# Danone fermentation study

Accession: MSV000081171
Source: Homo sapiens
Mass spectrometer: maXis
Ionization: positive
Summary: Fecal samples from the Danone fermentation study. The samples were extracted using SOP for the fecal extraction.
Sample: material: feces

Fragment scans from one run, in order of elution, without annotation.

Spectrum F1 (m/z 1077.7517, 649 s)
1077.7482 : 100
1076.2234 : 52
1075.7285 : 38
1074.7673 : 14
1074.2725 : 13
1073.7399 : 8
1075.2719 : 8
1073.2229 : 4
117.0897 : 4
853.5918 : 4
1052.7211 : 3
87.0434 : 3
1053.2319 : 3
1073.2714 : 3

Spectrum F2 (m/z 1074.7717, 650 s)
1074.7682 : 100
1073.2546 : 58
87.0427 : 46
563.3779 : 40
795.5334 : 31
725.4896 : 25
1027.7133 : 24
1052.7089 : 22
912.6194 : 22
681.4795 : 21
796.5579 : 20
503.3206 : 19
679.4481 : 19
1053.2196 : 18

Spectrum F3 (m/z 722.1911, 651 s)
117.0910 : 100
233.1749 : 79
685.4378 : 75
447.2976 : 74
305.8725 : 71
389.2501 : 67
380.2455 : 61
679.4602 : 58
563.3834 : 57
621.4205 : 55
467.3084 : 55
718.5073 : 54
496.3310 : 53
99.0805 : 52

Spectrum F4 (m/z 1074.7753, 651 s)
1074.7694 : 100
621.4247 : 35
911.6271 : 26
233.1743 : 20
1073.2448 : 17
969.6555 : 16
117.0898 : 16
505.3386 : 16
622.4174 : 14
737.5148 : 14
795.5449 : 12
226.9476 : 12
679.4604 : 12
853.5854 : 12

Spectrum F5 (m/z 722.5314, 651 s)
685.4338 : 100
99.0797 : 95
117.0896 : 86
233.1767 : 81
325.2196 : 81
175.1321 : 80
679.4675 : 80
389.2517 : 80
447.2909 : 77
505.3390 : 73
621.4238 : 73
496.3261 : 64
583.3961 : 64
305.8742 : 59

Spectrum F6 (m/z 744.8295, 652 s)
725.8383 : 100
725.4944 : 82
742.5094 : 27
87.0413 : 20
726.5130 : 18
117.0899 : 15
81.0301 : 14
701.4813 : 13
726.1498 : 13
737.1669 : 13
84.8802 : 12
352.3767 : 12
225.8409 : 12
354.2616 : 11

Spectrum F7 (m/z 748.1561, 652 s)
725.8331 : 100
744.8416 : 90
744.5001 : 76
726.1646 : 60
745.1717 : 57
726.5028 : 55
725.4955 : 46
744.1554 : 30
745.5152 : 24
615.5651 : 19
725.1414 : 13
746.5316 : 13
226.9516 : 13
745.8429 : 11

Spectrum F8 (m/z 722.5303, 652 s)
447.2945 : 100
117.0907 : 90
267.1769 : 79
175.1328 : 77
409.2666 : 70
496.8353 : 69
325.2192 : 66
685.4362 : 66
621.4215 : 66
99.0806 : 62
389.2488 : 58
563.3841 : 56
525.3626 : 48
313.1984 : 47

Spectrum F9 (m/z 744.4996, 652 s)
744.4960 : 100
725.4990 : 50
742.5105 : 43
725.8303 : 27
87.0444 : 23
726.1720 : 20
726.5034 : 18
742.8491 : 16
287.1879 : 13
726.1384 : 13
117.0902 : 13
337.1021 : 12
740.5109 : 11
701.4453 : 10

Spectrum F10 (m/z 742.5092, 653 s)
742.5184 : 100
740.8443 : 46
87.0449 : 42
233.1769 : 40
739.8238 : 31
713.5425 : 29
510.3403 : 29
670.4485 : 28
487.3218 : 27
451.2929 : 25
487.3511 : 25
646.2135 : 24
248.2086 : 23
258.1630 : 23

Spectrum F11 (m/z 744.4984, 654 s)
744.4966 : 100
725.4992 : 26
742.5107 : 26
742.8580 : 21
725.8289 : 17
87.0450 : 11
229.1407 : 11
742.0201 : 11
741.5002 : 10
726.1597 : 9
117.0895 : 9
617.4155 : 8
452.2895 : 6
157.1265 : 6

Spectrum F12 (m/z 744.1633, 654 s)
744.1647 : 100
742.5070 : 37
725.8294 : 37
87.0426 : 19
725.4973 : 17
726.1735 : 9
200.1213 : 8
203.1259 : 7
726.5106 : 6
740.8516 : 6
276.8490 : 6
432.3173 : 6
287.1871 : 6
617.9522 : 5

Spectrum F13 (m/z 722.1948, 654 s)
447.2925 : 100
679.4637 : 90
496.3314 : 87
325.2186 : 85
305.8723 : 85
505.3371 : 85
117.0918 : 80
563.3817 : 79
389.2523 : 71
380.2447 : 69
175.1323 : 67
467.8096 : 65
409.2675 : 63
525.3489 : 61

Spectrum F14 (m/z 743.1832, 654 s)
725.5066 : 100
87.0444 : 69
743.1759 : 62
740.8621 : 35
741.4868 : 25
701.4794 : 23
81.0306 : 23
741.5333 : 23
203.1396 : 22
230.1677 : 21
739.8134 : 20
615.5928 : 19
725.8433 : 19
229.1448 : 19

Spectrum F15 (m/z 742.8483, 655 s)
87.0447 : 100
742.8479 : 80
741.1940 : 66
740.8491 : 51
726.1747 : 30
725.8184 : 26
203.1294 : 26
101.0696 : 25
725.8588 : 23
315.2037 : 22
725.4920 : 22
561.3599 : 20
738.6364 : 19
345.7254 : 17

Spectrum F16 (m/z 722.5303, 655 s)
685.4370 : 100
117.0899 : 83
467.3118 : 81
679.4695 : 79
87.0443 : 75
438.2866 : 75
409.2654 : 73
175.1355 : 69
447.2979 : 67
621.4204 : 63
505.3369 : 60
389.2541 : 59
718.5106 : 58
496.8280 : 56

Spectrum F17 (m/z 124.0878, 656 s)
124.0870 : 100
121.9658 : 1
83.0654 : 1
99.9464 : 1

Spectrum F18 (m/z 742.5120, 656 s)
742.5134 : 100
200.1210 : 38
87.0452 : 36
203.1287 : 20
337.0901 : 20
359.1931 : 19
740.8602 : 16
229.1338 : 16
739.6153 : 14
255.1575 : 14
740.7088 : 14
737.5093 : 14
738.7466 : 13
387.2363 : 13

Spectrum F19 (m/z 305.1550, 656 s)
305.1586 : 100
212.2319 : 10
113.0596 : 7
242.8978 : 6
177.0484 : 5
238.1411 : 5
100.0316 : 4
120.9633 : 4
191.1549 : 4
303.1530 : 4
170.9603 : 3
247.0471 : 3
138.9060 : 3
280.9069 : 3

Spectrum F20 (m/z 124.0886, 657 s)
124.0867 : 100
80.0504 : 2
107.0628 : 2
83.0610 : 1

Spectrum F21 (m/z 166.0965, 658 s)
124.0873 : 100
166.0979 : 97
125.0741 : 11
125.0889 : 9
84.0485 : 3

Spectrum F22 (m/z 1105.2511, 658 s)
1105.2496 : 100
1102.7668 : 22
1103.2678 : 12
1102.2607 : 11
81.0311 : 8
87.0428 : 7
766.0750 : 6
1103.5234 : 6
1081.7285 : 5
930.0098 : 5
985.8356 : 5
233.1716 : 4
1103.1873 : 3
88.0480 : 3

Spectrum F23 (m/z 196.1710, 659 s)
196.1696 : 100
155.1443 : 33
99.0809 : 11
85.0640 : 11
129.9429 : 10
95.0888 : 9
83.0842 : 6
164.1259 : 5

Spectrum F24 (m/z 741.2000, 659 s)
87.0444 : 100
741.2022 : 36
737.4928 : 33
737.4593 : 31
258.1635 : 30
568.3613 : 29
417.2386 : 27
226.9556 : 26
353.8965 : 25
233.1789 : 25
317.2022 : 25
337.1052 : 23
738.4985 : 23
203.1272 : 21

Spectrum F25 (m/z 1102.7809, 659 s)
1102.7764 : 100
226.9499 : 70
1099.7791 : 43
1081.7510 : 40
210.1351 : 32
87.0418 : 31
702.9057 : 31
88.0485 : 30
99.0662 : 29
582.3318 : 29
222.8749 : 27
256.9454 : 26
200.1215 : 25
1064.0243 : 25

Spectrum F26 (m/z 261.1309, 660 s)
261.1286 : 100
245.1539 : 7
124.0538 : 4
90.9686 : 4
144.9835 : 3
259.0810 : 3
189.0863 : 3
123.0502 : 3
135.0036 : 2
203.9971 : 2
204.0691 : 2

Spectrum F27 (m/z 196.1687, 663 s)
196.1672 : 100
190.9255 : 62
172.9779 : 27
172.9159 : 24
192.9218 : 18
155.1417 : 13
99.0798 : 11
174.9085 : 10
154.1568 : 9
149.9619 : 7
154.9647 : 7
156.1449 : 7
190.9808 : 6
154.9410 : 5

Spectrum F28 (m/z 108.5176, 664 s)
98.0145 : 100
106.0155 : 98
88.0035 : 42
97.0131 : 39
107.0175 : 39
100.0209 : 20
88.0696 : 16
102.1303 : 15
101.0108 : 14
74.9365 : 12

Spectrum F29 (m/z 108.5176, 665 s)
96.0089 : 100
97.0092 : 69
98.0148 : 58
87.0052 : 52
88.0054 : 34
106.0125 : 28
107.0171 : 24
97.9993 : 20
105.0150 : 18
97.0699 : 17
99.9476 : 17
106.9963 : 17
104.0379 : 17
77.0023 : 16

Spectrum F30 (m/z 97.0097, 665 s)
97.0105 : 100
87.0050 : 18
87.9956 : 17
88.0539 : 9
86.9894 : 6
85.9936 : 6
90.9452 : 6

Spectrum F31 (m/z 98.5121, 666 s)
96.0093 : 100
87.0045 : 58
97.0098 : 49
88.0049 : 15
95.0118 : 8
90.9480 : 4
80.9742 : 3
74.9377 : 3
77.9987 : 3
82.9961 : 3
87.0952 : 2
88.9528 : 2

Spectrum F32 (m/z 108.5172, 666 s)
87.0044 : 100
96.0099 : 59
86.0052 : 34
98.0123 : 14
105.0156 : 13
95.0067 : 8
97.0144 : 8
96.0798 : 6
99.9478 : 5
77.9950 : 4
104.0181 : 4
88.0038 : 4
99.0134 : 3
85.9453 : 3

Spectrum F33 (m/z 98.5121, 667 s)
96.0094 : 100
87.0047 : 85
97.0099 : 46
95.0129 : 8
78.0012 : 7
89.0026 : 4
88.0077 : 4
90.9468 : 4
87.0852 : 3
83.9984 : 3
85.9383 : 3
91.9452 : 3
86.0094 : 2

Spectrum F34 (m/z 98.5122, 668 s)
96.0091 : 100
87.0046 : 73
97.0093 : 28
90.9481 : 13
88.0042 : 11
86.0065 : 5
95.0088 : 4
88.9583 : 4

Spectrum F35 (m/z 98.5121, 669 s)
96.0094 : 100
87.0049 : 57
97.0088 : 18
90.9469 : 7
88.0049 : 5
86.0089 : 4
87.0396 : 3
88.0242 : 2

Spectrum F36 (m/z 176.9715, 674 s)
136.9293 : 100
172.9499 : 100
154.9435 : 62
118.9223 : 53
113.9669 : 24
153.0438 : 23
160.9658 : 22
149.9606 : 21
119.0885 : 19
130.9253 : 19
135.9162 : 16
125.9610 : 15
136.9110 : 15
131.0454 : 14

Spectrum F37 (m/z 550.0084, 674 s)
526.9918 : 100
115.9593 : 38
133.9705 : 36
527.4987 : 26
527.9995 : 11
250.9143 : 9
151.9814 : 8
425.9529 : 8
422.4727 : 7
465.7527 : 7
525.2320 : 7
319.9323 : 6
339.9436 : 6
537.0095 : 6

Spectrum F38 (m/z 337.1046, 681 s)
337.1050 : 100
330.8476 : 14
98.9844 : 3
250.8796 : 2
238.9341 : 2
285.8904 : 1
333.8606 : 1
270.8567 : 1
294.8557 : 1
246.8720 : 1
258.8674 : 1
314.8798 : 1
318.8840 : 1
269.8730 : 1

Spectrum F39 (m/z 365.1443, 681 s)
336.8911 : 100
329.3585 : 67
301.8364 : 66
324.8544 : 56
342.2024 : 56
302.3516 : 54
327.8677 : 54
347.3657 : 54
309.8445 : 52
291.9062 : 51
254.8601 : 48
275.2139 : 48
300.3583 : 46
149.0605 : 44

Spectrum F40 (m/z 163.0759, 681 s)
163.0732 : 100
105.0325 : 97
91.1287 : 16
161.0145 : 10
127.9724 : 8
139.9802 : 8
131.9678 : 8
140.9725 : 8
142.9821 : 8
145.0673 : 8
100.9425 : 7
84.9615 : 7
95.0505 : 7
106.0247 : 6

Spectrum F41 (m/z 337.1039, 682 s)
337.1041 : 100
330.8488 : 11
98.9847 : 4
312.8330 : 2
250.8855 : 1
263.9041 : 1
105.0340 : 1
232.8643 : 1
268.8973 : 1
289.8647 : 1
285.8936 : 1
311.0620 : 1
314.1432 : 1
254.8643 : 1

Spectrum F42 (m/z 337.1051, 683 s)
337.1035 : 100
330.8457 : 11
312.8356 : 3
314.8724 : 2
98.9818 : 2
268.8992 : 2
250.8811 : 2
332.8525 : 1
262.8695 : 1
323.8568 : 1
296.9541 : 1
189.9751 : 1
314.1548 : 1
150.0646 : 1

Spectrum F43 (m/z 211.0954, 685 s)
149.0598 : 100
105.0342 : 24
193.9306 : 14
170.9148 : 11
188.9213 : 10
175.0948 : 8
176.9711 : 6
193.1227 : 6
206.9412 : 6
150.0614 : 5
160.0736 : 5
163.0802 : 5
179.9914 : 5
199.0574 : 5

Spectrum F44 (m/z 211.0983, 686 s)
149.0582 : 100
105.0325 : 65
188.9227 : 40
170.9138 : 23
180.9097 : 13
183.9714 : 13
181.0356 : 12
88.9545 : 11
113.9690 : 11
199.9498 : 11
134.9794 : 10
193.9042 : 10
135.9735 : 10
150.0595 : 10

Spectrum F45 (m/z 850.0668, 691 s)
808.0049 : 100
808.9922 : 15
675.9740 : 10
245.9475 : 8
258.9548 : 7
143.8849 : 7
793.6871 : 7
563.9556 : 7
284.8724 : 6
694.5863 : 6
703.7006 : 5
646.6352 : 5
178.9195 : 5
471.9396 : 5

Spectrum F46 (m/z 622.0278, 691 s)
622.0236 : 100
499.2668 : 16
245.9339 : 10
475.9883 : 8
564.3336 : 8
391.9833 : 7
539.9944 : 7
307.1552 : 7
384.9277 : 7
573.0264 : 7
560.0598 : 6
115.0738 : 6
290.9269 : 6
562.1996 : 6

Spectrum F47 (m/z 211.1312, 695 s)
149.0588 : 100
105.0326 : 25
188.9254 : 25
150.0597 : 11
206.9369 : 8
143.9934 : 7
180.9078 : 7
166.1178 : 6
163.0411 : 6
123.0342 : 5
202.9712 : 5
162.0884 : 5
167.0110 : 4
207.9119 : 4

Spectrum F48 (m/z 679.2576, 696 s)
365.1375 : 100
337.1024 : 31
366.1390 : 19
488.2251 : 12
367.1511 : 9
615.0812 : 8
339.1163 : 8
573.7120 : 8
552.4364 : 8
331.2628 : 8
590.4111 : 7
625.6943 : 7
393.8141 : 7
605.9498 : 7

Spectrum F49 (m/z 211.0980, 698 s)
149.0592 : 100
105.0325 : 37
150.0638 : 8
188.9122 : 6
200.0174 : 5
189.0186 : 5
151.0400 : 5
156.0845 : 5
186.9638 : 5
79.0542 : 4
165.1312 : 4
151.1072 : 4
176.9726 : 4
162.8986 : 4

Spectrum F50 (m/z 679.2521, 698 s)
365.1353 : 100
337.1030 : 51
366.1295 : 29
338.1078 : 13
105.0338 : 12
433.9049 : 11
551.7232 : 10
204.0506 : 7
350.4203 : 7
368.9678 : 6
656.7218 : 6
422.8204 : 6
438.8027 : 6
562.7482 : 6

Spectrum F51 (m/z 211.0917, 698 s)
149.0582 : 100
105.0349 : 56
193.1248 : 8
202.0168 : 8
188.9247 : 7
211.0904 : 7
150.0645 : 7
106.0382 : 6
175.0263 : 6
82.0229 : 6
187.9214 : 6
187.9928 : 6
195.1275 : 6
95.0448 : 6

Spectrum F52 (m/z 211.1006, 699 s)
149.0589 : 100
105.0324 : 30
150.0636 : 18
188.9247 : 8
195.1242 : 8
162.0078 : 4
206.9346 : 4
123.0360 : 4
148.9937 : 4
205.9314 : 4
140.9700 : 3
193.0917 : 3
157.1058 : 3
170.9181 : 3

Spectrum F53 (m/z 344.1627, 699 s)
163.0751 : 100
105.0329 : 24
164.0782 : 14
315.1017 : 5
91.0552 : 4
316.8514 : 4
163.0300 : 4
105.1372 : 3
256.8795 : 3
287.9793 : 3
342.0417 : 3
254.8556 : 3
107.0408 : 3
151.1463 : 3

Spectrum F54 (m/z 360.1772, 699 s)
163.0748 : 100
105.0337 : 21
164.0807 : 14
314.8771 : 7
165.0794 : 4
267.8957 : 3
310.8618 : 3
95.0855 : 3
211.9151 : 3
297.3579 : 3
285.9070 : 3
204.1867 : 3
268.9424 : 3
266.8522 : 3

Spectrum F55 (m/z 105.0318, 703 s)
105.0336 : 100
95.0520 : 25
77.0398 : 13
95.9505 : 5

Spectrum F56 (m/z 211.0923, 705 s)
149.0613 : 100
105.0341 : 39
150.0650 : 10
182.8700 : 6
196.0057 : 6
106.0337 : 5
188.9207 : 5
193.9251 : 5
100.0300 : 4
195.1270 : 4
204.9615 : 4
175.0948 : 4
92.9716 : 4
175.1934 : 4

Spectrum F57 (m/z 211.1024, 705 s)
149.0602 : 100
105.0330 : 26
150.0637 : 9
195.1252 : 7
106.0347 : 6
188.9288 : 5
149.1011 : 4
193.1623 : 4
126.0799 : 4
194.9614 : 3
204.9191 : 3
107.0358 : 3
165.0038 : 3
171.9678 : 3

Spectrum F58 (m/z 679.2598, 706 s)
337.1070 : 100
365.1360 : 96
366.1414 : 40
338.1048 : 26
556.7051 : 12
637.5278 : 10
164.0759 : 9
337.0734 : 9
201.9196 : 8
585.5508 : 8
367.1483 : 8
502.3458 : 8
570.4456 : 8
596.7018 : 8

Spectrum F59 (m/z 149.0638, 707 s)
105.0328 : 100
132.0035 : 15
95.0472 : 14
106.0368 : 10
126.0235 : 8
126.9694 : 7
91.0529 : 6
144.9819 : 6
113.9622 : 5
138.8995 : 5
125.9607 : 5
123.9720 : 4
130.0107 : 4
140.9531 : 4

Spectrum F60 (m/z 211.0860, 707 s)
149.0577 : 100
105.0348 : 47
170.9102 : 16
195.1177 : 15
188.9252 : 14
186.9277 : 10
151.0661 : 10
197.0195 : 9
145.1051 : 8
189.9968 : 8
187.9134 : 8
113.9658 : 7
165.9567 : 7
127.0713 : 6

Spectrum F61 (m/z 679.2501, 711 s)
365.1354 : 100
337.1056 : 44
366.1382 : 25
105.0364 : 15
338.0898 : 14
222.0853 : 12
314.8951 : 11
572.8456 : 10
540.7238 : 7
553.9888 : 7
600.6555 : 7
535.9501 : 7
533.2310 : 7
536.2787 : 7

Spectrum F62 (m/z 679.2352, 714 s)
365.1352 : 100
337.1023 : 52
366.1396 : 31
338.1138 : 19
396.8025 : 8
473.9318 : 8
165.0862 : 8
527.3844 : 7
119.9277 : 7
271.9240 : 7
105.0339 : 5
385.1559 : 5
397.8869 : 5
421.8355 : 5

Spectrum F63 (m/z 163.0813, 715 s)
105.0343 : 100
117.9794 : 36
127.0516 : 21
147.0623 : 21
106.0345 : 19
131.0497 : 18
119.9771 : 18
131.9743 : 17
140.9980 : 12

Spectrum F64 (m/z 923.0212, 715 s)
923.0119 : 100
789.9901 : 47
677.9749 : 29
565.9604 : 16
247.9320 : 13
321.9285 : 9
250.9102 : 7
790.9897 : 7
433.9469 : 7
453.9531 : 7
545.9604 : 6
319.9319 : 5
229.9201 : 4
657.9694 : 4

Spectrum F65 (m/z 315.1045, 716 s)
149.0592 : 100
150.0640 : 17
105.0325 : 10

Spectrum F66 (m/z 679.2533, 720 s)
365.1341 : 100
337.1064 : 97
366.1388 : 31
338.1148 : 12
542.7214 : 9
387.4312 : 9
456.7985 : 8
557.8385 : 8
502.8415 : 7
655.0483 : 7
371.3638 : 7
589.6873 : 7
435.8569 : 6
460.7532 : 6

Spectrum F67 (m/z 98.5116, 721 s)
96.0090 : 100
87.0044 : 96
90.9508 : 16
80.9750 : 15

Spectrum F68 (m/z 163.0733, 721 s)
163.0749 : 100
105.0333 : 55
118.9706 : 16
106.0381 : 10
140.0168 : 10
137.9856 : 8
135.0437 : 8
149.0780 : 7
127.1093 : 5
139.0649 : 5
149.9759 : 5
88.1235 : 5

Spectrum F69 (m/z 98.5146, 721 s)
96.0097 : 100
95.0154 : 54
88.0083 : 35
87.0045 : 29
86.0055 : 26

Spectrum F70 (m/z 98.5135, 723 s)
87.0054 : 100
96.0088 : 26

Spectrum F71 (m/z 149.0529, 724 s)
105.0345 : 100
77.0350 : 14
131.9869 : 8
105.0044 : 6
125.0011 : 6
95.0458 : 6
125.0165 : 6

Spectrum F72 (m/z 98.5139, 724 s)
87.0045 : 100
96.0090 : 55
90.9493 : 23
95.0095 : 21

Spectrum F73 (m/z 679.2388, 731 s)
365.1355 : 100
337.1020 : 52
366.1394 : 23
338.1097 : 12
300.8200 : 7
195.9765 : 6
458.9966 : 6
195.0628 : 6
583.0499 : 5
632.7230 : 5
649.8743 : 5
367.1403 : 5
384.9075 : 5
262.7890 : 4

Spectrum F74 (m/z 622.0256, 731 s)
622.0293 : 100
537.4306 : 16
393.9560 : 14
337.1044 : 13
556.9587 : 13
368.8023 : 12
463.7652 : 12
167.0227 : 11
105.0333 : 10
263.8945 : 10
307.1794 : 10
562.9313 : 9
283.0136 : 9
378.8018 : 9

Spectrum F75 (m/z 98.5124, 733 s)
96.0096 : 100
87.0024 : 69
86.0076 : 35
97.0113 : 22
90.9507 : 17

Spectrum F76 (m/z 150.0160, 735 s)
105.0338 : 100
150.0142 : 17
106.0370 : 14
89.0614 : 6
104.0087 : 5
143.0337 : 4
146.0269 : 4
118.0339 : 4

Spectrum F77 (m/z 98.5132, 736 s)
96.0090 : 100
78.0002 : 59
87.0047 : 57
90.9404 : 37
91.9380 : 27

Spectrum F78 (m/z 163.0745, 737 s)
163.0760 : 100
105.0331 : 28
139.9823 : 12
131.9693 : 8
149.0846 : 8
106.0238 : 7
145.0843 : 7
151.0707 : 6
118.9405 : 6
137.9498 : 5
159.1402 : 5
160.8942 : 4

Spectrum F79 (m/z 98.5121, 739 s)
87.0049 : 100
96.0104 : 63
86.9549 : 16
97.0096 : 10

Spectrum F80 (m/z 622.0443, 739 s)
285.9555 : 100
540.0113 : 88
559.0261 : 80
337.1063 : 68
311.9474 : 59
243.9673 : 58
539.0275 : 56
563.1724 : 56
395.0275 : 54
247.9316 : 51
387.0536 : 49
558.0090 : 46
225.0592 : 44
244.9354 : 44

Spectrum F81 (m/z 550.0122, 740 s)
337.1065 : 100
527.4908 : 25
526.9937 : 19
233.0785 : 14
247.9310 : 11
518.9174 : 11
512.8531 : 10
202.9685 : 10
507.4701 : 10
387.8751 : 9
480.4576 : 9
540.5062 : 9
425.9421 : 9
290.8636 : 9

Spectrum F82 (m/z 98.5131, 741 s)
87.0039 : 100
96.0116 : 72
95.9914 : 18

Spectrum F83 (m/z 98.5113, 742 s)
87.0033 : 100
96.0031 : 40
90.9481 : 34
86.0218 : 19

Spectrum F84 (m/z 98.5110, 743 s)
96.0096 : 100
87.0044 : 34
88.0251 : 6
91.9419 : 5
88.0013 : 5

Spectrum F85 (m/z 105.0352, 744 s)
105.0329 : 100
77.0373 : 18
95.0476 : 16

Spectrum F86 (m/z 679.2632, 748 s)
365.1353 : 100
337.1038 : 58
366.1397 : 20
338.1091 : 18
483.4490 : 7
365.0429 : 7
493.9282 : 6
490.9268 : 6
533.9662 : 5
526.0153 : 5
445.0469 : 5
252.9143 : 5
339.9578 : 4
637.9948 : 4

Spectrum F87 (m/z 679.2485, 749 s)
365.1375 : 100
337.1037 : 55
366.1422 : 24
365.0761 : 8
338.1138 : 6
622.8152 : 6
337.1455 : 5
464.3991 : 4
347.1224 : 4
560.6228 : 4
639.7632 : 4
660.5508 : 4
375.0403 : 3
582.0367 : 3

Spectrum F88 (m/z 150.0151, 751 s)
105.0340 : 100
150.0177 : 36
106.0358 : 21
128.0200 : 21
141.9533 : 15
95.0484 : 13
132.0073 : 11
126.9963 : 7
136.9939 : 7
117.9658 : 6

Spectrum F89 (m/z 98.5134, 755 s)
96.0083 : 100
87.0041 : 100
90.9481 : 16
88.0259 : 10
95.0115 : 6
92.1145 : 6
88.9314 : 5

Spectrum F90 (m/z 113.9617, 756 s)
90.9475 : 100
113.9613 : 43
108.9558 : 40
100.9426 : 18
85.0669 : 12
84.0420 : 8
111.9684 : 4

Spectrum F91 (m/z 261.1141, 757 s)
220.9875 : 100
121.1044 : 86
256.9389 : 71
180.9391 : 63
252.0872 : 63
209.0378 : 60
258.9040 : 51
